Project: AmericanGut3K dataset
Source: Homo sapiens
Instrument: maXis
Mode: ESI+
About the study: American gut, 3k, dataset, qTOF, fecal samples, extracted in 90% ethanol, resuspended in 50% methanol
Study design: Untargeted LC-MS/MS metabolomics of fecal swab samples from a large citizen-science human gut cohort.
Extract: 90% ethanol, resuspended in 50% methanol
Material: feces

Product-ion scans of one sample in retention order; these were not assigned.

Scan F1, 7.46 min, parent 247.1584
mz[123.9635]=10 / mz[124.0866]=100 / mz[130.0754]=6 / mz[165.1136]=6 / mz[166.1182]=13 / mz[226.0674]=6 / mz[229.1219]=5 / mz[247.1571]=7

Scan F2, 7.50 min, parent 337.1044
mz[149.0226]=11 / mz[150.0221]=5 / mz[177.1631]=9 / mz[218.8664]=5 / mz[241.2088]=5 / mz[255.2310]=6 / mz[277.2168]=8 / mz[293.2208]=6 / mz[319.2787]=6 / mz[321.2882]=7 / mz[335.1565]=6 / mz[335.2581]=4 / mz[337.1034]=100

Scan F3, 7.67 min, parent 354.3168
mz[77.0022]=21 / mz[83.0803]=7 / mz[95.0159]=10 / mz[97.1047]=7 / mz[108.0552]=7 / mz[115.0723]=9 / mz[117.0732]=16 / mz[118.8660]=6 / mz[121.1043]=6 / mz[127.0883]=6 / mz[131.0862]=6 / mz[139.0810]=6 / mz[145.1041]=16 / mz[149.0977]=6 / mz[179.1376]=8 / mz[190.9029]=6 / mz[225.2224]=6 / mz[289.8268]=6 / mz[293.2710]=9 / mz[296.2899]=7 / mz[313.2971]=15 / mz[327.3334]=7 / mz[331.2325]=7 / mz[331.2998]=100 / mz[332.3087]=40 / mz[334.2075]=7 / mz[349.3091]=10 / mz[354.3208]=74

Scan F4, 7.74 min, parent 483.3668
mz[83.0836]=5 / mz[107.0518]=9 / mz[115.1111]=8 / mz[125.0919]=7 / mz[133.0836]=7 / mz[158.1233]=6 / mz[169.0363]=8 / mz[189.1154]=18 / mz[190.1188]=7 / mz[227.1275]=10 / mz[283.1736]=9 / mz[292.2359]=5 / mz[353.3038]=11 / mz[362.2775]=5 / mz[412.1648]=5 / mz[425.3159]=7 / mz[436.3504]=6 / mz[437.3464]=7 / mz[465.3388]=9 / mz[480.1607]=6 / mz[480.5515]=5 / mz[480.9612]=7 / mz[481.3444]=74 / mz[481.4794]=4 / mz[483.3686]=100

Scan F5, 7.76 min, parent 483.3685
mz[87.0427]=4 / mz[95.0864]=3 / mz[97.0997]=11 / mz[107.0855]=4 / mz[125.0907]=8 / mz[136.0738]=3 / mz[163.1089]=5 / mz[187.1296]=3 / mz[189.1130]=9 / mz[227.1264]=3 / mz[227.2022]=2 / mz[233.2261]=3 / mz[258.2402]=4 / mz[300.0555]=3 / mz[371.3116]=2 / mz[395.7832]=2 / mz[412.3146]=2 / mz[429.0596]=2 / mz[445.3924]=2 / mz[453.7469]=3 / mz[454.1148]=3 / mz[465.3372]=5 / mz[466.3659]=3 / mz[467.3658]=5 / mz[480.3698]=3 / mz[481.2603]=9 / mz[481.3478]=14 / mz[483.3675]=100

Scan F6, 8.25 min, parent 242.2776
mz[85.1003]=100 / mz[86.1006]=27 / mz[91.0522]=24

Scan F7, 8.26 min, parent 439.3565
mz[93.0653]=4 / mz[98.9733]=4 / mz[109.1043]=5 / mz[121.1059]=5 / mz[123.0795]=4 / mz[149.0517]=5 / mz[149.0937]=8 / mz[150.0952]=5 / mz[161.1029]=8 / mz[173.1255]=4 / mz[187.1131]=3 / mz[187.1558]=4 / mz[191.1398]=4 / mz[199.1503]=4 / mz[200.1184]=4 / mz[227.1117]=3 / mz[231.1064]=6 / mz[231.2121]=4 / mz[270.1919]=3 / mz[289.2172]=4 / mz[297.2600]=4 / mz[301.2196]=8 / mz[304.2415]=5 / mz[351.2731]=4 / mz[379.8584]=4 / mz[396.3051]=3 / mz[437.2280]=6 / mz[439.3606]=100

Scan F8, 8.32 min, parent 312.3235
mz[88.0803]=4 / mz[131.1316]=5 / mz[169.1826]=7 / mz[191.1748]=9 / mz[212.1992]=7 / mz[254.8736]=6 / mz[292.0962]=5 / mz[310.3122]=5 / mz[312.3226]=100

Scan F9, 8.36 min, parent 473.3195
mz[75.9416]=10 / mz[131.0863]=8 / mz[137.0029]=9 / mz[153.0914]=5 / mz[173.0312]=5 / mz[198.9895]=11 / mz[249.0641]=79 / mz[250.0604]=8 / mz[251.0508]=8 / mz[266.0119]=7 / mz[284.8213]=5 / mz[305.1326]=31 / mz[306.1421]=10 / mz[306.8345]=5 / mz[314.2666]=5 / mz[336.2869]=9 / mz[361.1297]=7 / mz[361.1945]=87 / mz[362.1989]=24 / mz[417.2531]=77 / mz[418.2588]=19 / mz[447.1438]=7 / mz[470.3569]=13 / mz[470.5385]=6 / mz[471.2413]=7 / mz[471.2963]=11 / mz[471.3422]=22 / mz[473.3196]=100

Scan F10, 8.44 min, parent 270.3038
mz[85.0989]=87 / mz[155.9766]=71 / mz[213.1289]=61 / mz[251.1357]=100

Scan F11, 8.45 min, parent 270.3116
mz[114.0427]=6 / mz[121.0984]=4 / mz[137.1314]=9 / mz[224.0727]=3 / mz[227.2443]=5 / mz[228.2324]=5 / mz[233.1935]=5 / mz[251.1709]=4 / mz[270.3144]=100

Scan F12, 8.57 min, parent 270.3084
mz[127.1497]=79 / mz[135.9530]=58 / mz[217.2000]=79 / mz[219.2081]=58 / mz[226.2523]=100 / mz[229.1408]=88 / mz[251.9776]=100

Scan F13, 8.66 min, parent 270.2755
mz[85.0997]=12 / mz[111.0801]=13 / mz[187.1132]=11 / mz[231.0886]=11 / mz[251.2506]=12 / mz[253.1109]=9 / mz[270.2789]=100

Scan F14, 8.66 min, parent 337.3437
mz[83.0484]=29 / mz[83.0835]=24 / mz[128.1045]=38 / mz[149.1292]=25 / mz[151.1463]=36 / mz[153.1710]=25 / mz[175.1465]=31 / mz[177.1590]=36 / mz[184.1809]=42 / mz[186.8844]=27 / mz[192.1790]=45 / mz[225.2220]=42 / mz[261.2542]=52 / mz[296.2950]=30 / mz[301.2834]=24 / mz[304.3118]=26 / mz[308.8972]=19 / mz[315.1558]=39 / mz[321.2902]=35 / mz[337.3413]=100

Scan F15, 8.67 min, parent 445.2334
mz[93.0568]=56 / mz[95.0850]=46 / mz[104.0508]=37 / mz[127.0365]=42 / mz[137.0964]=42 / mz[147.0676]=38 / mz[163.1121]=60 / mz[167.0550]=98 / mz[168.0611]=67 / mz[180.1109]=92 / mz[195.1209]=44 / mz[207.0266]=40 / mz[223.0614]=38 / mz[229.0141]=48 / mz[298.2535]=44 / mz[359.0286]=35 / mz[359.3068]=44 / mz[367.2659]=44 / mz[393.3301]=35 / mz[399.2330]=35 / mz[424.3639]=38 / mz[428.9884]=38 / mz[429.0893]=52 / mz[430.9228]=42 / mz[442.3647]=44 / mz[443.1492]=42 / mz[443.2907]=100 / mz[443.3279]=67

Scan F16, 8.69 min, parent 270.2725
mz[107.0873]=22 / mz[174.8956]=12 / mz[190.0187]=17 / mz[211.1608]=15 / mz[219.2722]=17 / mz[246.0128]=14 / mz[254.2493]=16 / mz[268.2629]=14 / mz[270.2757]=100

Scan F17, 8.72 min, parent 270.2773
mz[85.1015]=9 / mz[98.1025]=12 / mz[99.0415]=13 / mz[127.0736]=9 / mz[167.1441]=13 / mz[213.1360]=22 / mz[214.1383]=8 / mz[221.1865]=9 / mz[251.1121]=10 / mz[268.2062]=8 / mz[270.2780]=100

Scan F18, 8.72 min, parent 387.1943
mz[181.1230]=20 / mz[184.8883]=17 / mz[240.0004]=23 / mz[283.1494]=45 / mz[338.3487]=28 / mz[341.1978]=38 / mz[384.3440]=18 / mz[385.1983]=19 / mz[385.2596]=100 / mz[385.3601]=20

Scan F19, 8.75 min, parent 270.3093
mz[85.1001]=100 / mz[89.0586]=97 / mz[92.0502]=83 / mz[161.1066]=90 / mz[173.1820]=100 / mz[186.1568]=70 / mz[197.9240]=57 / mz[203.0303]=57 / mz[237.1963]=93

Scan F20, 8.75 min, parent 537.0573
mz[87.0436]=18 / mz[108.0840]=8 / mz[117.0903]=49 / mz[118.0823]=9 / mz[133.0685]=8 / mz[146.9093]=7 / mz[162.9058]=7 / mz[166.1260]=10 / mz[175.1340]=8 / mz[186.1259]=18 / mz[203.1298]=8 / mz[215.1444]=18 / mz[223.9722]=9 / mz[256.2602]=11 / mz[281.2971]=24 / mz[282.2787]=100 / mz[284.2894]=11 / mz[284.8143]=8 / mz[294.0714]=7 / mz[299.3051]=23 / mz[300.3043]=6 / mz[370.2223]=7 / mz[371.0984]=7 / mz[406.3062]=7 / mz[406.7718]=8 / mz[480.7301]=10 / mz[519.3460]=9 / mz[535.2944]=7

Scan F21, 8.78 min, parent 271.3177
mz[158.1469]=75 / mz[161.0454]=75 / mz[211.1296]=83 / mz[234.2247]=100

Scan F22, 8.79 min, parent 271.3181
mz[85.0996]=17 / mz[90.0536]=12 / mz[155.0746]=22 / mz[217.1249]=22 / mz[218.9751]=13 / mz[225.0707]=18 / mz[229.0542]=19 / mz[267.0775]=17 / mz[271.3171]=100

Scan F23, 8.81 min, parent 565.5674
mz[117.0930]=15 / mz[139.0713]=11 / mz[139.1132]=8 / mz[181.9459]=8 / mz[242.2725]=7 / mz[281.0416]=9 / mz[281.2895]=9 / mz[282.2809]=100 / mz[283.2808]=21 / mz[299.2989]=8 / mz[300.3120]=17 / mz[307.8942]=10 / mz[310.3144]=50 / mz[311.3155]=19 / mz[312.3159]=14 / mz[327.3417]=35 / mz[328.3027]=8 / mz[328.3384]=8 / mz[355.2898]=8 / mz[396.2019]=8 / mz[432.2309]=7 / mz[550.0100]=8 / mz[562.3419]=9 / mz[562.3846]=12 / mz[562.4769]=9 / mz[562.6136]=7 / mz[563.3913]=10 / mz[565.5601]=72

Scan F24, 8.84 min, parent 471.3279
mz[110.1044]=6 / mz[165.1343]=12 / mz[195.0756]=5 / mz[228.9875]=9 / mz[256.2283]=8 / mz[315.1808]=5 / mz[411.3568]=10 / mz[449.9596]=10 / mz[451.0627]=7 / mz[459.2145]=7 / mz[469.3433]=6 / mz[469.4023]=8 / mz[471.3297]=100

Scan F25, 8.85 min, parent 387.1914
mz[151.1160]=100 / mz[226.0413]=38 / mz[256.1588]=62 / mz[270.2141]=40 / mz[277.2107]=60 / mz[283.2167]=67 / mz[283.2622]=42 / mz[339.3506]=58 / mz[341.1920]=69 / mz[385.1968]=60 / mz[385.2532]=100

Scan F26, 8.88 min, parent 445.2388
mz[149.0367]=4 / mz[165.0767]=6 / mz[185.1505]=4 / mz[223.0558]=4 / mz[275.0808]=4 / mz[284.8086]=4 / mz[295.2286]=4 / mz[343.3063]=5 / mz[347.1653]=6 / mz[354.2336]=5 / mz[399.2427]=7 / mz[401.3618]=11 / mz[425.2667]=8 / mz[443.0875]=6 / mz[443.2389]=6 / mz[443.3004]=18 / mz[443.3357]=15 / mz[445.2370]=100

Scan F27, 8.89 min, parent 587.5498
mz[87.0431]=5 / mz[114.0885]=6 / mz[115.0748]=5 / mz[145.0851]=5 / mz[167.1294]=8 / mz[169.0837]=5 / mz[203.1304]=7 / mz[217.1290]=6 / mz[225.1117]=5 / mz[233.1707]=5 / mz[236.0498]=6 / mz[245.1358]=5 / mz[254.1052]=3 / mz[254.9854]=4 / mz[312.2971]=4 / mz[320.9742]=4 / mz[333.2335]=4 / mz[355.2753]=6 / mz[360.2951]=4 / mz[380.8128]=5 / mz[422.8700]=5 / mz[471.1898]=5 / mz[519.4312]=4 / mz[524.2890]=5 / mz[524.3223]=6 / mz[584.3797]=5 / mz[585.4849]=17 / mz[587.5528]=100

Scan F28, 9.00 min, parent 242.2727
mz[85.1010]=100 / mz[86.1034]=19 / mz[161.8460]=23 / mz[189.0844]=21 / mz[217.8756]=25

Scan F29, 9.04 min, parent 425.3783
mz[87.0438]=32 / mz[95.0874]=38 / mz[97.0987]=32 / mz[100.1193]=31 / mz[107.0842]=35 / mz[123.1137]=34 / mz[163.1469]=34 / mz[178.1711]=31 / mz[190.1773]=43 / mz[205.1939]=32 / mz[217.1885]=77 / mz[221.1399]=34 / mz[221.2018]=38 / mz[245.2214]=40 / mz[247.1183]=34 / mz[251.1919]=48 / mz[258.2349]=36 / mz[275.1299]=32 / mz[284.8151]=43 / mz[285.2391]=36 / mz[325.2543]=34 / mz[384.7346]=58 / mz[385.7501]=32 / mz[407.3813]=40 / mz[408.3684]=46 / mz[409.3834]=35 / mz[423.2031]=49 / mz[425.3811]=100

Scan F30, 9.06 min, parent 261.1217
mz[138.1019]=100 / mz[155.0515]=61 / mz[220.1556]=44 / mz[247.0546]=89 / mz[259.1088]=58

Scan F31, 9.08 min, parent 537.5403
mz[87.0410]=9 / mz[117.0883]=10 / mz[133.0807]=6 / mz[144.9406]=8 / mz[163.0694]=8 / mz[168.1312]=6 / mz[181.0013]=7 / mz[185.1487]=9 / mz[199.0494]=6 / mz[200.0278]=7 / mz[216.1873]=7 / mz[225.0631]=8 / mz[256.2635]=9 / mz[281.2880]=17 / mz[282.2773]=100 / mz[283.2790]=26 / mz[284.2947]=11 / mz[294.2751]=10 / mz[299.3043]=34 / mz[300.3113]=6 / mz[352.7132]=7 / mz[365.1561]=10 / mz[371.1605]=8 / mz[372.0946]=7 / mz[421.2312]=6 / mz[457.0686]=10 / mz[534.2708]=7 / mz[537.5363]=62

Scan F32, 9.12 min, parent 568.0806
mz[117.0906]=3 / mz[204.1509]=2 / mz[281.2935]=16 / mz[282.2787]=100 / mz[283.2810]=22 / mz[299.3052]=19 / mz[300.3078]=8 / mz[309.3250]=12 / mz[310.3088]=88 / mz[311.3148]=25 / mz[312.3177]=2 / mz[327.3372]=20 / mz[328.3380]=4 / mz[565.5671]=70 / mz[566.5701]=44

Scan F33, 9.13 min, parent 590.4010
mz[80.9430]=4 / mz[87.0461]=3 / mz[101.0603]=4 / mz[146.1169]=3 / mz[148.9273]=3 / mz[162.9103]=4 / mz[163.1139]=3 / mz[192.1309]=3 / mz[225.1527]=2 / mz[226.1580]=3 / mz[247.8275]=3 / mz[261.7322]=4 / mz[271.0827]=3 / mz[303.0901]=3 / mz[308.2982]=2 / mz[309.2809]=3 / mz[310.3129]=8 / mz[393.2982]=3 / mz[409.2631]=4 / mz[444.0672]=3 / mz[487.3205]=3 / mz[497.3344]=4 / mz[530.8578]=3 / mz[587.5507]=100 / mz[588.3866]=9 / mz[588.5529]=50 / mz[588.8900]=5 / mz[590.4036]=33

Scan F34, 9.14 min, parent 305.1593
mz[135.0780]=9 / mz[176.1145]=12 / mz[182.0823]=6 / mz[212.9883]=8 / mz[235.0813]=6 / mz[275.1383]=9 / mz[305.1569]=100

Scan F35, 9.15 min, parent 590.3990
mz[99.0785]=3 / mz[117.0876]=3 / mz[174.0725]=2 / mz[204.1286]=2 / mz[215.1557]=3 / mz[247.8335]=3 / mz[252.2657]=3 / mz[310.3067]=6 / mz[311.3087]=3 / mz[361.1457]=2 / mz[409.7646]=5 / mz[438.2587]=2 / mz[468.3180]=3 / mz[470.3357]=2 / mz[531.2388]=3 / mz[532.2581]=2 / mz[582.8938]=3 / mz[583.4011]=3 / mz[587.5479]=100 / mz[588.3812]=4 / mz[588.5540]=40 / mz[588.7844]=2 / mz[588.8969]=5

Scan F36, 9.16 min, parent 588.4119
mz[81.0310]=43 / mz[117.0888]=73 / mz[132.9846]=33 / mz[153.0751]=41 / mz[162.0892]=37 / mz[198.1223]=75 / mz[203.1309]=43 / mz[207.0302]=43 / mz[215.1555]=75 / mz[244.1645]=86 / mz[247.8287]=52 / mz[264.1793]=57 / mz[279.2336]=40 / mz[302.2049]=100 / mz[307.9467]=37 / mz[309.3167]=44 / mz[342.2139]=38 / mz[373.1833]=40 / mz[391.2711]=40 / mz[399.2527]=56 / mz[407.1156]=35 / mz[429.2765]=70 / mz[533.5223]=54 / mz[543.3708]=44 / mz[558.0231]=60 / mz[584.2911]=40 / mz[585.3381]=44 / mz[585.4164]=43

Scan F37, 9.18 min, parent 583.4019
mz[100.0839]=48 / mz[157.1031]=39 / mz[166.1282]=65 / mz[186.1242]=38 / mz[191.9045]=35 / mz[200.1257]=44 / mz[215.1447]=67 / mz[252.0942]=42 / mz[282.2766]=100 / mz[285.2973]=47 / mz[296.2574]=39 / mz[331.7395]=42 / mz[348.9735]=39 / mz[371.2400]=53 / mz[409.2746]=46 / mz[410.7702]=35 / mz[418.2911]=44 / mz[447.2484]=42 / mz[447.3032]=46 / mz[469.3182]=54 / mz[505.3350]=41 / mz[506.2570]=41 / mz[506.3328]=42 / mz[563.5486]=38 / mz[579.5587]=41 / mz[581.2928]=94 / mz[581.3931]=47 / mz[581.4616]=38

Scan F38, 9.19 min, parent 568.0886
mz[87.0416]=2 / mz[108.0848]=3 / mz[117.0899]=3 / mz[146.1135]=3 / mz[175.1310]=2 / mz[281.2940]=19 / mz[282.2788]=71 / mz[283.2833]=17 / mz[286.9893]=2 / mz[291.2206]=3 / mz[299.3039]=21 / mz[300.3105]=3 / mz[309.3275]=18 / mz[310.3098]=100 / mz[311.3147]=31 / mz[327.3369]=21 / mz[328.3427]=2 / mz[329.3413]=3 / mz[565.3414]=5 / mz[565.4122]=3 / mz[565.5674]=84 / mz[566.5704]=41

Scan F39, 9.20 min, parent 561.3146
mz[117.9063]=4 / mz[138.0543]=5 / mz[175.1346]=4 / mz[176.1388]=3 / mz[190.9051]=7 / mz[215.1702]=3 / mz[266.1254]=4 / mz[281.2984]=8 / mz[282.2798]=100 / mz[283.2800]=4 / mz[291.2133]=3 / mz[292.2003]=3 / mz[299.3066]=21 / mz[303.6964]=3 / mz[309.3292]=18 / mz[310.3098]=95 / mz[311.3094]=5 / mz[327.3398]=14 / mz[337.1143]=4 / mz[339.1983]=4 / mz[359.9658]=3 / mz[425.1869]=3 / mz[457.2510]=3 / mz[503.3166]=3 / mz[515.3209]=6 / mz[516.3193]=5 / mz[559.3848]=27 / mz[559.5162]=11

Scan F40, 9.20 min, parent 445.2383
mz[81.0708]=13 / mz[107.9661]=7 / mz[120.0851]=8 / mz[149.0134]=5 / mz[177.1153]=10 / mz[191.1159]=8 / mz[195.0656]=8 / mz[217.0763]=7 / mz[240.1476]=9 / mz[255.1266]=7 / mz[269.1544]=8 / mz[306.1553]=7 / mz[341.1892]=9 / mz[347.3180]=6 / mz[359.0254]=6 / mz[360.0193]=11 / mz[383.3686]=8 / mz[399.2202]=16 / mz[400.2416]=5 / mz[401.2462]=13 / mz[425.3757]=7 / mz[443.2128]=6 / mz[443.2706]=22 / mz[443.3206]=35 / mz[445.2419]=100

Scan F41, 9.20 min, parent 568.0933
mz[99.0764]=3 / mz[108.0863]=6 / mz[117.0911]=2 / mz[175.1350]=6 / mz[204.1523]=5 / mz[281.2963]=8 / mz[282.2781]=71 / mz[283.2826]=21 / mz[284.2794]=3 / mz[299.3033]=14 / mz[300.3056]=6 / mz[309.3252]=15 / mz[310.3113]=58 / mz[311.3129]=12 / mz[327.3365]=14 / mz[565.5654]=100 / mz[566.3539]=2 / mz[566.5724]=47

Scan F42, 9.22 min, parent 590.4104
mz[87.0410]=10 / mz[108.0877]=5 / mz[156.0962]=4 / mz[184.0690]=4 / mz[198.2342]=6 / mz[234.1772]=9 / mz[247.8348]=7 / mz[253.1093]=5 / mz[254.1003]=5 / mz[264.2652]=4 / mz[304.3711]=4 / mz[309.3296]=10 / mz[310.3001]=8 / mz[315.2949]=4 / mz[325.2345]=9 / mz[380.2380]=5 / mz[413.2318]=5 / mz[419.3273]=4 / mz[496.3276]=8 / mz[531.2287]=6 / mz[548.8243]=4 / mz[560.8293]=4 / mz[561.7032]=4 / mz[586.9157]=5 / mz[587.4954]=10 / mz[587.5486]=100 / mz[588.3892]=18 / mz[588.5541]=46

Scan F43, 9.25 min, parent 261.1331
mz[153.1244]=57 / mz[176.0163]=100 / mz[182.8880]=81 / mz[245.0982]=45

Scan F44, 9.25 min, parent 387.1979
mz[82.0668]=5 / mz[89.0587]=8 / mz[119.0833]=6 / mz[209.1930]=5 / mz[257.1078]=6 / mz[283.1506]=4 / mz[283.2759]=7 / mz[339.3466]=9 / mz[341.1896]=8 / mz[342.2090]=9 / mz[342.7602]=5 / mz[345.3177]=6 / mz[361.2945]=7 / mz[373.1982]=5 / mz[383.8830]=5 / mz[385.1524]=5 / mz[385.2021]=5 / mz[385.2539]=38 / mz[385.2937]=15 / mz[387.1972]=100

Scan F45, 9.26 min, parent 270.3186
mz[115.1141]=96 / mz[225.1310]=57 / mz[230.1295]=71 / mz[253.2312]=100

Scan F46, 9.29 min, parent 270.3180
mz[83.0850]=62 / mz[85.0999]=100 / mz[85.9308]=59 / mz[144.1367]=41 / mz[168.1024]=30 / mz[204.8220]=55 / mz[230.1358]=45 / mz[251.2015]=42 / mz[252.1895]=32 / mz[254.2370]=26

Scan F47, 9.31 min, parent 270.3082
mz[86.0978]=79 / mz[161.1035]=50 / mz[209.2326]=100 / mz[213.1036]=50 / mz[230.9802]=62

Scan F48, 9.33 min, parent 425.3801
mz[90.9742]=43 / mz[109.0974]=37 / mz[119.0794]=65 / mz[121.0994]=57 / mz[123.1168]=100 / mz[156.0616]=37 / mz[161.1303]=37 / mz[169.0773]=53 / mz[171.0098]=61 / mz[188.1584]=65 / mz[200.1992]=51 / mz[203.1803]=47 / mz[208.1807]=82 / mz[220.0978]=51 / mz[221.1542]=51 / mz[229.1896]=47 / mz[238.0564]=45 / mz[259.1053]=35 / mz[410.4288]=45 / mz[423.2118]=53 / mz[423.2502]=71 / mz[425.3756]=63

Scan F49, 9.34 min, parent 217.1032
mz[149.1142]=7 / mz[158.1521]=11 / mz[181.0807]=8 / mz[215.2165]=5 / mz[217.1039]=100

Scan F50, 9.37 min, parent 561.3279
mz[87.0429]=5 / mz[105.9537]=6 / mz[149.1001]=6 / mz[149.9769]=6 / mz[162.9123]=7 / mz[203.1286]=5 / mz[229.1131]=5 / mz[237.8613]=5 / mz[254.0976]=6 / mz[281.2916]=9 / mz[282.2786]=61 / mz[290.8217]=5 / mz[299.3026]=5 / mz[305.2504]=5 / mz[308.8325]=5 / mz[309.3253]=16 / mz[310.3090]=48 / mz[393.2090]=8 / mz[515.3131]=16 / mz[544.4760]=5 / mz[546.5290]=5 / mz[558.3719]=7 / mz[559.1809]=5 / mz[559.2852]=5 / mz[559.3798]=48 / mz[559.4358]=8 / mz[559.5241]=23 / mz[561.3279]=100

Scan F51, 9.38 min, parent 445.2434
mz[107.9637]=10 / mz[108.9560]=6 / mz[149.0444]=3 / mz[181.9150]=3 / mz[181.9477]=4 / mz[242.2765]=3 / mz[243.2565]=5 / mz[295.1885]=5 / mz[296.0769]=4 / mz[341.1985]=7 / mz[371.2159]=4 / mz[388.1955]=3 / mz[398.8727]=3 / mz[399.2330]=8 / mz[404.7544]=3 / mz[427.2283]=3 / mz[429.0916]=3 / mz[439.8875]=3 / mz[442.9286]=3 / mz[443.2244]=3 / mz[443.2936]=14 / mz[443.3306]=23 / mz[445.2392]=100
